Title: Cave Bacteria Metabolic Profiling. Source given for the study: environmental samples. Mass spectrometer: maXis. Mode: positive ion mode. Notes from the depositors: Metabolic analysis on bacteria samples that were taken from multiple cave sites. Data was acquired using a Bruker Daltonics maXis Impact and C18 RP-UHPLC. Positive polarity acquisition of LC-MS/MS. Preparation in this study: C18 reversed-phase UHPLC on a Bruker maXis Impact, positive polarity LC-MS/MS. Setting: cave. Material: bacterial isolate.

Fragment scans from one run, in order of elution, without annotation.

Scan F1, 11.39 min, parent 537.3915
Mass | 98.974 | 110.078 | 131.020 | 161.085 | 175.016 | 215.029 | 239.148 | 283.280 | 318.846 | 327.226 | 343.115 | 343.811 | 363.782 | 369.205 | 369.888 | 381.813 | 417.088 | 431.264 | 450.108 | 504.856 | 535.320 | 537.393
rel_int | 47 | 66 | 64 | 42 | 62 | 43 | 47 | 47 | 47 | 60 | 51 | 46 | 44 | 42 | 45 | 56 | 42 | 42 | 44 | 44 | 300 | 999

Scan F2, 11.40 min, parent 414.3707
Mass | 119.089 | 130.977 | 133.972 | 173.019 | 188.145 | 193.002 | 201.125 | 211.916 | 228.073 | 249.139 | 256.994 | 263.110 | 275.165 | 299.163 | 301.140 | 310.816 | 358.271 | 367.329 | 396.210 | 398.340 | 412.340 | 414.370
rel_int | 35 | 36 | 41 | 47 | 47 | 39 | 36 | 41 | 38 | 38 | 35 | 49 | 42 | 62 | 56 | 50 | 38 | 58 | 35 | 58 | 35 | 999

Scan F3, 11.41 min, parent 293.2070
Mass | 115.965 | 116.973 | 117.961 | 118.972 | 119.955 | 122.060 | 125.960 | 126.930 | 126.966 | 133.973 | 135.972 | 148.033 | 154.030 | 165.073 | 182.155 | 209.153 | 211.945 | 229.958 | 247.207 | 291.226 | 291.263 | 291.297
rel_int | 999 | 113 | 679 | 97 | 111 | 92 | 97 | 100 | 93 | 178 | 92 | 100 | 90 | 90 | 119 | 90 | 144 | 107 | 104 | 90 | 100 | 161

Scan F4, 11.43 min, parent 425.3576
Mass | 116.975 | 143.000 | 152.994 | 156.977 | 159.032 | 159.987 | 167.039 | 169.032 | 170.993 | 174.992 | 181.049 | 183.042 | 184.983 | 185.011 | 189.005 | 191.000 | 199.008 | 200.997 | 203.021 | 209.089 | 343.186 | 425.360
rel_int | 97 | 143 | 113 | 87 | 91 | 127 | 107 | 110 | 239 | 161 | 86 | 152 | 110 | 280 | 288 | 236 | 134 | 114 | 98 | 126 | 92 | 999

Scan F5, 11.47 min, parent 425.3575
Mass | 116.972 | 131.000 | 153.015 | 156.981 | 158.993 | 169.032 | 170.996 | 171.028 | 173.010 | 174.993 | 176.986 | 179.000 | 184.984 | 185.008 | 186.981 | 189.003 | 191.003 | 199.027 | 200.998 | 341.188 | 395.228 | 425.357
rel_int | 170 | 113 | 111 | 135 | 153 | 145 | 146 | 113 | 154 | 115 | 186 | 116 | 147 | 164 | 112 | 496 | 187 | 137 | 115 | 115 | 126 | 999

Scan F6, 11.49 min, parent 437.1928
Mass | 115.965 | 116.982 | 121.102 | 158.995 | 159.083 | 170.994 | 173.009 | 174.992 | 176.992 | 181.049 | 186.991 | 191.000 | 193.157 | 201.020 | 301.139 | 321.232 | 327.234 | 349.276 | 391.248 | 394.348 | 435.325 | 437.190
rel_int | 94 | 98 | 92 | 141 | 92 | 134 | 117 | 98 | 89 | 94 | 97 | 100 | 101 | 92 | 91 | 101 | 137 | 92 | 103 | 109 | 112 | 999

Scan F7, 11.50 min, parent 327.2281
Mass | 115.965 | 126.968 | 133.969 | 140.986 | 192.874 | 194.870 | 210.885 | 215.888 | 217.886 | 222.864 | 228.896 | 230.872 | 233.897 | 235.898 | 243.888 | 246.882 | 246.907 | 251.905 | 253.903 | 261.897 | 325.210 | 327.228
rel_int | 129 | 65 | 59 | 67 | 118 | 75 | 167 | 117 | 78 | 100 | 138 | 74 | 119 | 61 | 103 | 59 | 71 | 70 | 59 | 95 | 164 | 999

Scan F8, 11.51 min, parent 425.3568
Mass | 118.985 | 130.959 | 130.997 | 131.086 | 141.022 | 145.018 | 147.014 | 153.022 | 155.037 | 157.016 | 158.992 | 170.998 | 172.990 | 173.009 | 174.989 | 184.984 | 185.007 | 189.007 | 190.998 | 195.066 | 241.071 | 425.358
rel_int | 143 | 265 | 198 | 141 | 196 | 154 | 158 | 205 | 235 | 149 | 158 | 152 | 241 | 585 | 309 | 245 | 216 | 196 | 241 | 216 | 166 | 999

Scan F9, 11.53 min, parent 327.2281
Mass | 115.965 | 116.972 | 117.962 | 174.864 | 210.884 | 212.881 | 215.889 | 216.890 | 220.868 | 227.024 | 228.894 | 230.868 | 233.898 | 233.930 | 235.897 | 236.888 | 238.879 | 243.883 | 256.886 | 261.895 | 325.212 | 327.228
rel_int | 121 | 45 | 63 | 45 | 184 | 57 | 127 | 52 | 49 | 64 | 62 | 64 | 162 | 49 | 49 | 75 | 102 | 116 | 59 | 91 | 146 | 999

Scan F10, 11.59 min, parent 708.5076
Mass | 247.201 | 291.227 | 439.197 | 440.204 | 483.125 | 495.265 | 496.268 | 497.268 | 547.201 | 551.324 | 552.329 | 553.332 | 607.387 | 608.390 | 609.387 | 612.413 | 663.450 | 664.452 | 665.453 | 667.455 | 687.475 | 708.505
rel_int | 72 | 56 | 120 | 92 | 48 | 877 | 196 | 99 | 42 | 772 | 396 | 90 | 999 | 359 | 79 | 42 | 771 | 466 | 175 | 50 | 76 | 57

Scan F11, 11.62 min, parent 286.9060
Mass | 98.960 | 107.086 | 115.963 | 117.960 | 118.964 | 128.962 | 176.860 | 177.126 | 187.146 | 192.872 | 194.867 | 204.863 | 210.884 | 212.879 | 215.889 | 220.871 | 222.863 | 228.896 | 230.888 | 232.862 | 238.876 | 285.222
rel_int | 262 | 281 | 610 | 481 | 382 | 272 | 289 | 315 | 270 | 879 | 549 | 446 | 999 | 513 | 925 | 676 | 429 | 653 | 629 | 313 | 384 | 752

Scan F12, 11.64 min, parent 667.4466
Mass | 139.069 | 176.137 | 323.184 | 331.211 | 334.109 | 357.139 | 389.256 | 390.248 | 409.269 | 447.289 | 458.313 | 466.313 | 467.299 | 487.329 | 496.272 | 497.268 | 505.337 | 526.366 | 553.331 | 555.871 | 610.185 | 667.449
rel_int | 94 | 93 | 92 | 160 | 104 | 89 | 107 | 92 | 117 | 128 | 97 | 97 | 108 | 122 | 212 | 107 | 121 | 94 | 100 | 94 | 92 | 999

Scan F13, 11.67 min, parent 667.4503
Mass | 99.078 | 115.073 | 185.123 | 186.127 | 233.174 | 319.215 | 380.259 | 389.243 | 393.220 | 409.278 | 438.289 | 447.290 | 447.332 | 448.301 | 467.309 | 496.329 | 505.332 | 583.387 | 621.415 | 643.470 | 665.446 | 667.449
rel_int | 119 | 91 | 99 | 110 | 125 | 93 | 95 | 124 | 97 | 174 | 167 | 151 | 95 | 119 | 158 | 143 | 136 | 93 | 163 | 96 | 159 | 999

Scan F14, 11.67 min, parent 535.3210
Mass | 137.135 | 155.072 | 156.034 | 170.059 | 179.887 | 180.987 | 194.940 | 233.070 | 247.054 | 267.133 | 298.969 | 303.233 | 309.821 | 327.226 | 336.792 | 337.807 | 367.223 | 399.751 | 426.189 | 426.792 | 533.322 | 535.319
rel_int | 92 | 84 | 84 | 96 | 96 | 124 | 85 | 92 | 95 | 104 | 89 | 90 | 112 | 103 | 141 | 93 | 93 | 101 | 82 | 89 | 176 | 999

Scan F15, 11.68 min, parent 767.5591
Mass | 101.073 | 107.050 | 109.091 | 203.052 | 253.020 | 273.111 | 281.178 | 328.298 | 341.312 | 383.272 | 394.273 | 417.133 | 437.197 | 438.189 | 475.029 | 497.304 | 511.318 | 512.313 | 757.429 | 764.176 | 765.521 | 767.562
rel_int | 144 | 105 | 134 | 80 | 77 | 80 | 88 | 89 | 80 | 76 | 85 | 85 | 87 | 97 | 80 | 243 | 159 | 119 | 79 | 77 | 80 | 999

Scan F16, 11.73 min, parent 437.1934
Mass | 116.973 | 149.020 | 150.985 | 158.997 | 161.992 | 169.057 | 171.142 | 174.988 | 183.043 | 193.013 | 199.026 | 203.037 | 233.143 | 234.937 | 246.068 | 260.216 | 323.184 | 326.207 | 331.187 | 395.102 | 408.164 | 437.192
rel_int | 139 | 115 | 133 | 173 | 131 | 145 | 165 | 121 | 117 | 117 | 125 | 119 | 147 | 113 | 127 | 117 | 115 | 159 | 129 | 141 | 117 | 999

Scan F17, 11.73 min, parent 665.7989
Mass | 117.090 | 177.122 | 186.120 | 233.177 | 313.205 | 373.221 | 389.249 | 393.303 | 409.262 | 447.292 | 467.302 | 487.331 | 496.327 | 505.329 | 524.327 | 561.040 | 563.375 | 564.368 | 608.398 | 621.419 | 642.598 | 662.313
rel_int | 798 | 598 | 633 | 618 | 487 | 477 | 999 | 397 | 557 | 391 | 482 | 412 | 447 | 432 | 537 | 387 | 658 | 578 | 391 | 442 | 397 | 387

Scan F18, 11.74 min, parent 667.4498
Mass | 147.019 | 233.175 | 315.179 | 331.213 | 351.220 | 371.243 | 380.240 | 389.248 | 390.256 | 409.265 | 409.765 | 438.287 | 438.790 | 447.290 | 467.305 | 496.323 | 505.345 | 563.367 | 583.381 | 622.407 | 662.456 | 667.450
rel_int | 43 | 42 | 53 | 36 | 56 | 47 | 62 | 64 | 37 | 47 | 45 | 56 | 38 | 56 | 89 | 62 | 65 | 44 | 45 | 39 | 45 | 999

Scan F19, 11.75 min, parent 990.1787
Mass | 158.102 | 186.121 | 187.124 | 233.175 | 244.168 | 291.219 | 313.220 | 437.200 | 505.338 | 563.382 | 564.372 | 619.391 | 621.417 | 688.732 | 734.987 | 737.503 | 795.526 | 796.539 | 853.592 | 911.427 | 911.614 | 990.183
rel_int | 57 | 43 | 50 | 69 | 45 | 85 | 63 | 47 | 58 | 60 | 86 | 50 | 54 | 53 | 47 | 62 | 101 | 82 | 50 | 69 | 51 | 999

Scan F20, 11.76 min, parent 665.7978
Mass | 117.091 | 175.135 | 186.121 | 214.117 | 273.164 | 327.220 | 331.207 | 332.202 | 351.225 | 380.242 | 389.245 | 429.308 | 438.285 | 447.290 | 467.309 | 467.806 | 496.330 | 554.860 | 563.363 | 574.375 | 621.422 | 662.819
rel_int | 520 | 545 | 590 | 398 | 313 | 387 | 332 | 424 | 417 | 667 | 512 | 317 | 641 | 712 | 498 | 313 | 347 | 361 | 999 | 328 | 679 | 369

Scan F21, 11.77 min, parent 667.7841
Mass | 255.157 | 365.132 | 389.250 | 409.265 | 438.289 | 438.792 | 447.286 | 448.289 | 467.314 | 467.805 | 468.815 | 487.322 | 495.317 | 496.329 | 524.328 | 525.338 | 563.370 | 603.410 | 620.401 | 622.419 | 665.442 | 667.786
rel_int | 38 | 31 | 55 | 60 | 65 | 37 | 60 | 49 | 52 | 37 | 33 | 39 | 41 | 63 | 32 | 49 | 72 | 38 | 33 | 42 | 33 | 999

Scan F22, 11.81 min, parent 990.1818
Mass | 115.078 | 117.090 | 140.112 | 157.107 | 175.132 | 186.130 | 206.135 | 233.171 | 244.169 | 273.181 | 275.201 | 291.217 | 389.250 | 505.339 | 621.409 | 622.429 | 679.461 | 680.465 | 737.494 | 795.528 | 911.601 | 990.180
rel_int | 53 | 81 | 46 | 52 | 82 | 52 | 50 | 51 | 60 | 62 | 47 | 50 | 67 | 86 | 90 | 53 | 71 | 60 | 51 | 77 | 48 | 999

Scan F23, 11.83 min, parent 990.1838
Mass | 59.050 | 87.046 | 99.005 | 117.094 | 157.108 | 175.132 | 206.139 | 215.158 | 233.175 | 302.704 | 331.201 | 354.979 | 418.290 | 429.281 | 505.347 | 563.366 | 619.396 | 679.455 | 737.488 | 880.265 | 970.661 | 990.180
rel_int | 41 | 43 | 40 | 39 | 46 | 53 | 43 | 46 | 94 | 37 | 69 | 42 | 41 | 45 | 53 | 63 | 53 | 57 | 69 | 43 | 45 | 999

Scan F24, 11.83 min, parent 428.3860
Mass | 153.017 | 167.038 | 169.125 | 173.077 | 177.135 | 187.008 | 198.072 | 199.021 | 220.021 | 237.124 | 239.034 | 239.185 | 273.096 | 293.214 | 313.178 | 329.154 | 340.193 | 357.173 | 425.291 | 426.357 | 426.447 | 428.387
rel_int | 51 | 57 | 64 | 53 | 51 | 56 | 53 | 54 | 67 | 58 | 52 | 55 | 64 | 70 | 51 | 54 | 56 | 53 | 54 | 143 | 68 | 999

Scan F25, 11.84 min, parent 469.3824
Mass | 115.967 | 128.992 | 178.979 | 181.050 | 183.050 | 185.012 | 193.010 | 199.075 | 201.026 | 203.023 | 227.121 | 228.039 | 254.126 | 268.821 | 284.089 | 339.180 | 340.190 | 405.350 | 425.299 | 466.530 | 467.258 | 469.382
rel_int | 50 | 50 | 46 | 57 | 62 | 53 | 49 | 55 | 53 | 63 | 53 | 47 | 52 | 50 | 49 | 62 | 50 | 63 | 49 | 69 | 65 | 999

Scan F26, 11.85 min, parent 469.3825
Mass | 145.056 | 154.091 | 157.104 | 177.125 | 181.050 | 187.004 | 199.027 | 206.033 | 226.179 | 229.157 | 239.059 | 243.046 | 268.942 | 301.222 | 339.168 | 341.170 | 361.196 | 363.190 | 387.095 | 397.164 | 467.545 | 469.379
rel_int | 71 | 70 | 58 | 72 | 62 | 65 | 87 | 60 | 61 | 111 | 72 | 83 | 72 | 65 | 82 | 108 | 83 | 70 | 69 | 61 | 118 | 999

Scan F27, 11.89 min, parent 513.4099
Mass | 81.068 | 104.009 | 146.911 | 169.844 | 181.947 | 183.059 | 183.127 | 191.041 | 221.957 | 235.092 | 255.228 | 256.265 | 257.041 | 257.064 | 283.261 | 299.190 | 315.190 | 319.169 | 343.220 | 344.227 | 510.400 | 513.408
rel_int | 91 | 94 | 74 | 71 | 92 | 102 | 74 | 89 | 84 | 78 | 71 | 352 | 73 | 79 | 175 | 76 | 135 | 78 | 142 | 110 | 76 | 999

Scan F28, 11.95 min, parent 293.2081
Mass | 97.954 | 98.969 | 104.009 | 115.963 | 116.972 | 117.959 | 119.953 | 120.078 | 136.101 | 161.977 | 169.070 | 173.095 | 177.085 | 207.122 | 222.140 | 222.190 | 229.958 | 235.111 | 253.155 | 263.877 | 291.265 | 293.204
rel_int | 143 | 102 | 123 | 999 | 353 | 487 | 162 | 121 | 114 | 96 | 118 | 95 | 100 | 109 | 121 | 112 | 200 | 121 | 107 | 116 | 205 | 196

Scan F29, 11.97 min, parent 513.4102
Mass | 159.110 | 191.024 | 195.067 | 211.149 | 217.091 | 228.240 | 233.099 | 253.104 | 256.261 | 257.263 | 273.114 | 283.081 | 283.258 | 296.141 | 319.190 | 320.235 | 328.220 | 331.929 | 343.139 | 343.220 | 511.395 | 513.408
rel_int | 72 | 70 | 74 | 75 | 70 | 115 | 74 | 79 | 170 | 109 | 84 | 80 | 186 | 89 | 89 | 71 | 69 | 75 | 80 | 111 | 85 | 999

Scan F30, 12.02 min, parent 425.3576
Mass | 116.985 | 118.981 | 140.001 | 157.036 | 167.035 | 170.995 | 174.989 | 178.012 | 180.999 | 181.053 | 183.025 | 185.008 | 186.009 | 187.004 | 189.002 | 190.015 | 197.063 | 217.036 | 335.158 | 357.214 | 360.218 | 425.359
rel_int | 160 | 171 | 135 | 83 | 95 | 112 | 263 | 90 | 93 | 162 | 84 | 174 | 93 | 228 | 285 | 88 | 140 | 109 | 86 | 86 | 113 | 999

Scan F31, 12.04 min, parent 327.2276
Mass | 88.077 | 117.966 | 154.985 | 175.865 | 192.873 | 194.870 | 210.883 | 212.882 | 215.891 | 217.882 | 221.868 | 222.863 | 228.894 | 232.870 | 233.899 | 240.872 | 243.879 | 244.884 | 258.883 | 287.243 | 325.211 | 327.227
rel_int | 63 | 41 | 45 | 41 | 134 | 57 | 51 | 44 | 42 | 53 | 55 | 72 | 53 | 55 | 62 | 62 | 51 | 55 | 47 | 54 | 124 | 999

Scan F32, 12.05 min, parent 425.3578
Mass | 98.960 | 112.988 | 116.155 | 141.003 | 153.001 | 158.993 | 167.038 | 171.025 | 174.988 | 175.991 | 176.081 | 184.985 | 185.005 | 189.004 | 193.057 | 199.030 | 247.085 | 337.177 | 359.207 | 377.218 | 381.271 | 425.357
rel_int | 84 | 82 | 74 | 74 | 74 | 208 | 113 | 95 | 100 | 79 | 84 | 95 | 166 | 159 | 78 | 129 | 79 | 103 | 93 | 85 | 80 | 999

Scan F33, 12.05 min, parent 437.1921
Mass | 116.986 | 158.993 | 172.027 | 172.995 | 173.016 | 174.993 | 181.048 | 209.123 | 221.013 | 233.070 | 266.068 | 290.090 | 311.079 | 311.137 | 325.178 | 327.223 | 367.205 | 371.253 | 394.328 | 434.850 | 435.327 | 437.189
rel_int | 127 | 101 | 103 | 106 | 130 | 106 | 103 | 108 | 103 | 152 | 103 | 111 | 105 | 128 | 120 | 203 | 103 | 120 | 108 | 130 | 272 | 999

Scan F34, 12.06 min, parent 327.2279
Mass | 97.104 | 116.974 | 118.967 | 128.962 | 132.995 | 137.095 | 192.872 | 199.029 | 204.154 | 210.885 | 215.888 | 217.881 | 220.866 | 227.023 | 228.891 | 233.899 | 235.892 | 243.885 | 254.901 | 261.896 | 325.211 | 327.226
rel_int | 52 | 65 | 73 | 59 | 58 | 51 | 47 | 60 | 47 | 68 | 134 | 105 | 134 | 51 | 67 | 199 | 64 | 74 | 59 | 135 | 177 | 999

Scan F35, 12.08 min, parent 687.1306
Mass | 206.142 | 247.823 | 342.208 | 351.252 | 352.246 | 389.249 | 409.268 | 409.757 | 496.400 | 497.832 | 505.332 | 505.409 | 525.341 | 546.371 | 554.361 | 554.865 | 574.373 | 641.428 | 679.450 | 685.430 | 685.611 | 687.130
rel_int | 92 | 97 | 107 | 152 | 104 | 110 | 102 | 139 | 121 | 110 | 99 | 93 | 93 | 102 | 117 | 96 | 117 | 104 | 95 | 590 | 106 | 999

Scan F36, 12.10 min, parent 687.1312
Mass | 116.076 | 175.138 | 186.128 | 215.142 | 233.174 | 312.278 | 342.216 | 349.227 | 371.230 | 371.743 | 380.741 | 389.248 | 439.282 | 447.289 | 467.311 | 467.799 | 520.214 | 521.229 | 563.374 | 668.454 | 685.426 | 687.127
rel_int | 96 | 86 | 102 | 85 | 108 | 98 | 113 | 100 | 133 | 88 | 180 | 118 | 81 | 237 | 96 | 139 | 110 | 89 | 93 | 81 | 715 | 999

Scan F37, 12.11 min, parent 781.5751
Mass | 85.031 | 97.104 | 124.904 | 127.040 | 177.012 | 201.127 | 327.224 | 328.292 | 329.265 | 343.290 | 371.222 | 421.233 | 467.304 | 472.177 | 511.313 | 512.316 | 540.364 | 687.477 | 714.470 | 738.984 | 771.827 | 781.576
rel_int | 63 | 55 | 68 | 81 | 54 | 62 | 93 | 51 | 74 | 63 | 50 | 48 | 51 | 49 | 106 | 121 | 47 | 50 | 50 | 67 | 62 | 999

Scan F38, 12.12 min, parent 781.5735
Mass | 111.112 | 125.131 | 138.140 | 139.154 | 183.067 | 226.020 | 253.250 | 299.186 | 327.219 | 360.199 | 370.090 | 372.368 | 373.239 | 412.944 | 483.295 | 484.291 | 511.315 | 512.321 | 668.125 | 686.812 | 779.339 | 781.576
rel_int | 53 | 58 | 58 | 73 | 85 | 63 | 61 | 61 | 100 | 56 | 58 | 62 | 81 | 63 | 85 | 95 | 191 | 149 | 70 | 58 | 83 | 999

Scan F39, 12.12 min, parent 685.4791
Mass | 117.090 | 175.135 | 186.128 | 239.102 | 327.229 | 351.245 | 359.215 | 378.272 | 380.237 | 380.746 | 387.218 | 409.263 | 437.286 | 467.810 | 496.333 | 505.337 | 525.341 | 583.883 | 613.418 | 647.423 | 679.456 | 683.370
rel_int | 604 | 405 | 502 | 389 | 487 | 774 | 369 | 394 | 999 | 420 | 369 | 758 | 656 | 517 | 430 | 604 | 594 | 389 | 461 | 446 | 512 | 492

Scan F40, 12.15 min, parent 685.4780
Mass | 117.090 | 157.121 | 175.142 | 186.125 | 313.197 | 342.214 | 351.222 | 371.235 | 389.250 | 409.270 | 438.289 | 438.780 | 447.285 | 467.301 | 488.940 | 496.326 | 505.330 | 506.333 | 563.370 | 564.385 | 621.411 | 679.462
rel_int | 561 | 481 | 404 | 361 | 424 | 347 | 975 | 504 | 675 | 433 | 875 | 571 | 999 | 890 | 361 | 447 | 652 | 347 | 424 | 504 | 661 | 552

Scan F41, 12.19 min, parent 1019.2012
Mass | 99.080 | 101.101 | 115.076 | 117.099 | 157.101 | 175.130 | 206.137 | 215.142 | 233.170 | 244.163 | 302.205 | 313.192 | 349.231 | 367.269 | 430.285 | 535.374 | 563.372 | 737.488 | 795.526 | 833.378 | 953.794 | 1019.197
rel_int | 77 | 81 | 69 | 78 | 74 | 79 | 79 | 74 | 75 | 77 | 68 | 68 | 87 | 68 | 67 | 63 | 142 | 89 | 142 | 83 | 79 | 999

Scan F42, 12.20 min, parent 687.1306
Mass | 117.089 | 175.131 | 186.123 | 255.159 | 327.223 | 342.221 | 351.234 | 380.243 | 380.748 | 389.248 | 409.264 | 410.266 | 438.279 | 447.299 | 496.331 | 496.823 | 505.334 | 553.863 | 563.368 | 679.459 | 685.433 | 687.130
rel_int | 29 | 25 | 53 | 28 | 31 | 41 | 31 | 41 | 30 | 36 | 64 | 36 | 48 | 49 | 26 | 29 | 27 | 34 | 42 | 58 | 91 | 999

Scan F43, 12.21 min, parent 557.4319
Mass | 101.067 | 198.010 | 243.006 | 247.075 | 252.176 | 253.003 | 270.992 | 279.188 | 288.147 | 341.095 | 345.130 | 347.176 | 355.057 | 366.272 | 389.245 | 393.217 | 413.203 | 441.181 | 486.196 | 489.282 | 555.423 | 557.434
rel_int | 89 | 89 | 94 | 104 | 88 | 99 | 112 | 84 | 89 | 106 | 93 | 88 | 88 | 91 | 103 | 129 | 93 | 136 | 93 | 88 | 88 | 999

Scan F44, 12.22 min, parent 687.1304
Mass | 117.090 | 175.133 | 186.118 | 233.175 | 351.724 | 389.253 | 408.253 | 409.261 | 438.287 | 438.783 | 447.288 | 467.302 | 496.321 | 554.368 | 561.357 | 564.363 | 583.872 | 621.410 | 679.448 | 680.466 | 685.434 | 687.131
rel_int | 41 | 76 | 47 | 38 | 45 | 89 | 46 | 75 | 69 | 52 | 73 | 67 | 50 | 58 | 46 | 35 | 34 | 76 | 40 | 34 | 146 | 999

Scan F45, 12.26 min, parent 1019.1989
Mass | 117.088 | 157.106 | 215.168 | 217.176 | 302.205 | 371.241 | 447.285 | 448.296 | 545.359 | 561.378 | 563.369 | 564.377 | 621.412 | 623.056 | 736.490 | 737.508 | 796.530 | 853.557 | 968.942 | 969.672 | 1011.593 | 1019.203
rel_int | 61 | 65 | 103 | 69 | 59 | 78 | 76 | 58 | 54 | 70 | 71 | 136 | 55 | 57 | 75 | 78 | 63 | 59 | 71 | 68 | 80 | 999

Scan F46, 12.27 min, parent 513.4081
Mass | 84.042 | 187.086 | 191.027 | 218.047 | 239.062 | 256.261 | 257.268 | 274.274 | 275.276 | 283.261 | 284.261 | 298.990 | 311.151 | 321.228 | 324.227 | 329.214 | 340.978 | 343.219 | 387.169 | 400.756 | 511.172 | 513.412
rel_int | 137 | 94 | 82 | 77 | 82 | 251 | 187 | 77 | 97 | 199 | 91 | 83 | 146 | 86 | 85 | 80 | 107 | 190 | 89 | 79 | 80 | 999

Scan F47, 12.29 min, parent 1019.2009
Mass | 157.107 | 157.117 | 159.125 | 233.171 | 244.159 | 273.182 | 291.217 | 293.203 | 331.201 | 331.226 | 371.251 | 433.350 | 441.811 | 473.171 | 503.310 | 505.323 | 518.134 | 719.489 | 737.531 | 796.540 | 854.593 | 1019.197
rel_int | 98 | 79 | 59 | 60 | 57 | 55 | 60 | 75 | 56 | 75 | 62 | 50 | 52 | 76 | 50 | 54 | 56 | 55 | 58 | 55 | 52 | 999

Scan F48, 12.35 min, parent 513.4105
Mass | 89.077 | 158.970 | 184.984 | 195.061 | 219.078 | 219.105 | 227.040 | 233.076 | 256.263 | 256.308 | 257.266 | 272.312 | 274.142 | 283.264 | 319.147 | 319.211 | 321.249 | 328.208 | 343.217 | 345.199 | 444.137 | 513.408
rel_int | 75 | 88 | 148 | 77 | 75 | 92 | 86 | 88 | 285 | 113 | 108 | 83 | 89 | 143 | 111 | 77 | 85 | 77 | 116 | 101 | 79 | 999

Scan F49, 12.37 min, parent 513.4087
Mass | 131.979 | 172.990 | 195.070 | 213.094 | 224.001 | 256.258 | 257.261 | 283.130 | 283.258 | 284.269 | 328.232 | 343.216 | 343.249 | 344.222 | 345.089 | 345.200 | 352.081 | 412.249 | 469.214 | 473.040 | 479.587 | 513.408
rel_int | 91 | 92 | 75 | 75 | 79 | 334 | 89 | 77 | 197 | 79 | 77 | 229 | 80 | 76 | 77 | 92 | 93 | 81 | 85 | 88 | 87 | 999

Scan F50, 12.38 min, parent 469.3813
Mass | 97.107 | 157.016 | 170.998 | 174.988 | 176.994 | 184.890 | 185.007 | 187.008 | 190.121 | 199.009 | 207.053 | 213.039 | 215.089 | 289.998 | 299.181 | 331.121 | 338.157 | 341.179 | 341.274 | 467.269 | 467.539 | 469.385
rel_int | 92 | 151 | 97 | 92 | 85 | 91 | 88 | 110 | 100 | 117 | 91 | 145 | 104 | 85 | 86 | 88 | 92 | 98 | 94 | 86 | 95 | 999

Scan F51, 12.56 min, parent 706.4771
Mass | 157.120 | 175.127 | 186.124 | 216.979 | 247.084 | 258.230 | 295.162 | 328.082 | 328.266 | 331.207 | 357.210 | 377.127 | 427.292 | 467.307 | 496.337 | 525.849 | 556.217 | 583.387 | 591.894 | 611.400 | 687.128 | 706.477
rel_int | 93 | 92 | 184 | 92 | 98 | 89 | 87 | 95 | 87 | 92 | 98 | 86 | 128 | 163 | 86 | 92 | 101 | 149 | 99 | 90 | 89 | 999

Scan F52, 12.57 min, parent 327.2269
Mass | 128.964 | 129.104 | 155.034 | 158.962 | 171.037 | 192.874 | 194.869 | 195.873 | 201.070 | 210.884 | 215.891 | 217.883 | 220.870 | 222.860 | 230.869 | 233.897 | 235.909 | 236.899 | 243.883 | 243.954 | 325.209 | 327.227
rel_int | 142 | 61 | 63 | 60 | 60 | 87 | 74 | 61 | 60 | 91 | 169 | 69 | 166 | 64 | 70 | 95 | 60 | 81 | 76 | 60 | 299 | 999

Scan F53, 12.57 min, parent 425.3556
Mass | 142.994 | 144.955 | 152.994 | 153.021 | 156.984 | 167.036 | 171.003 | 171.033 | 173.014 | 175.003 | 189.006 | 190.998 | 195.011 | 203.017 | 229.162 | 241.066 | 266.203 | 273.109 | 339.181 | 343.200 | 423.205 | 425.359
rel_int | 164 | 96 | 102 | 93 | 120 | 246 | 206 | 110 | 109 | 207 | 110 | 200 | 105 | 109 | 93 | 112 | 105 | 105 | 96 | 109 | 109 | 999

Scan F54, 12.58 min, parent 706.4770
Mass | 175.129 | 186.121 | 215.142 | 327.225 | 349.282 | 366.142 | 371.240 | 389.249 | 447.290 | 467.303 | 497.319 | 525.350 | 525.840 | 526.343 | 563.371 | 579.382 | 607.383 | 679.478 | 684.141 | 686.811 | 704.798 | 706.476
rel_int | 64 | 64 | 93 | 81 | 56 | 55 | 54 | 137 | 62 | 74 | 90 | 55 | 62 | 61 | 56 | 66 | 55 | 80 | 62 | 75 | 58 | 999

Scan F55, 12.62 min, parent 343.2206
Mass | 90.974 | 131.082 | 133.101 | 157.100 | 172.990 | 189.034 | 189.100 | 191.002 | 198.099 | 199.879 | 214.888 | 222.133 | 230.162 | 237.089 | 263.131 | 281.114 | 285.164 | 296.290 | 299.192 | 326.263 | 341.214 | 343.217
rel_int | 115 | 104 | 91 | 130 | 91 | 100 | 104 | 102 | 135 | 104 | 99 | 102 | 86 | 86 | 106 | 106 | 93 | 206 | 86 | 106 | 142 | 999

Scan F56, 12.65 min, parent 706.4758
Mass | 117.091 | 186.122 | 313.201 | 314.198 | 322.200 | 351.220 | 389.249 | 409.268 | 438.282 | 447.293 | 467.793 | 496.321 | 496.830 | 497.826 | 563.371 | 583.381 | 584.397 | 613.910 | 621.412 | 680.475 | 699.454 | 706.476
rel_int | 67 | 94 | 48 | 59 | 60 | 58 | 78 | 57 | 81 | 91 | 54 | 39 | 48 | 41 | 56 | 41 | 52 | 44 | 81 | 47 | 42 | 999

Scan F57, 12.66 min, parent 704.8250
Mass | 117.091 | 157.098 | 175.132 | 291.235 | 322.200 | 327.228 | 380.229 | 389.253 | 409.261 | 409.793 | 429.277 | 438.280 | 447.289 | 458.809 | 467.300 | 496.325 | 496.830 | 505.332 | 525.350 | 574.378 | 622.417 | 671.354
rel_int | 674 | 779 | 723 | 460 | 680 | 595 | 693 | 460 | 901 | 472 | 558 | 975 | 693 | 447 | 619 | 834 | 999 | 600 | 502 | 545 | 533 | 595

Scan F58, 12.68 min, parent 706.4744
Mass | 175.128 | 313.199 | 342.216 | 371.742 | 380.237 | 389.245 | 409.265 | 438.215 | 438.279 | 447.293 | 458.299 | 467.302 | 496.319 | 496.814 | 505.325 | 551.319 | 554.360 | 554.877 | 565.365 | 584.383 | 603.400 | 706.476
rel_int | 40 | 53 | 44 | 57 | 58 | 33 | 41 | 31 | 33 | 36 | 41 | 67 | 88 | 32 | 41 | 54 | 62 | 33 | 33 | 31 | 40 | 999

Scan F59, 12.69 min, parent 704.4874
Mass | 115.072 | 117.092 | 175.127 | 233.070 | 313.193 | 342.209 | 373.242 | 380.242 | 380.754 | 389.243 | 409.258 | 438.287 | 438.785 | 447.289 | 467.308 | 467.798 | 496.827 | 505.329 | 525.341 | 525.849 | 526.345 | 554.369
rel_int | 449 | 722 | 424 | 420 | 449 | 436 | 391 | 457 | 404 | 999 | 440 | 473 | 396 | 673 | 628 | 648 | 689 | 404 | 673 | 591 | 587 | 396

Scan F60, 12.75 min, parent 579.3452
Mass | 143.118 | 162.011 | 165.023 | 170.056 | 285.107 | 313.208 | 315.136 | 315.203 | 316.146 | 327.223 | 335.213 | 345.310 | 365.157 | 369.244 | 401.145 | 406.081 | 441.230 | 443.324 | 576.400 | 576.467 | 577.348 | 579.347
rel_int | 86 | 79 | 78 | 119 | 84 | 113 | 99 | 82 | 104 | 107 | 93 | 95 | 84 | 86 | 90 | 101 | 82 | 82 | 79 | 79 | 87 | 999

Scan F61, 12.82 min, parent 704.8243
Mass | 117.090 | 175.129 | 233.175 | 273.182 | 286.094 | 313.197 | 373.227 | 380.242 | 389.243 | 409.262 | 438.782 | 447.287 | 467.806 | 487.320 | 496.331 | 554.365 | 555.363 | 563.370 | 583.386 | 604.401 | 641.408 | 679.457
rel_int | 409 | 319 | 290 | 396 | 290 | 525 | 316 | 483 | 361 | 806 | 322 | 332 | 999 | 586 | 470 | 354 | 322 | 416 | 297 | 361 | 297 | 480

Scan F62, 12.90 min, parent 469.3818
Mass | 148.003 | 156.996 | 181.050 | 183.048 | 184.980 | 185.008 | 187.006 | 196.031 | 219.027 | 273.136 | 282.124 | 291.231 | 299.202 | 300.207 | 337.166 | 341.174 | 358.186 | 375.253 | 402.236 | 423.270 | 467.540 | 469.380
rel_int | 96 | 100 | 82 | 74 | 79 | 77 | 82 | 74 | 81 | 76 | 69 | 69 | 79 | 74 | 85 | 135 | 72 | 76 | 70 | 100 | 134 | 999

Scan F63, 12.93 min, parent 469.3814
Mass | 126.970 | 127.082 | 144.995 | 146.984 | 166.082 | 170.995 | 177.990 | 185.012 | 186.884 | 189.002 | 199.006 | 207.989 | 217.035 | 241.109 | 281.090 | 335.122 | 360.194 | 374.965 | 383.223 | 429.237 | 453.193 | 469.382
rel_int | 47 | 46 | 48 | 49 | 47 | 91 | 55 | 53 | 46 | 50 | 50 | 50 | 75 | 52 | 63 | 47 | 47 | 44 | 47 | 72 | 55 | 999
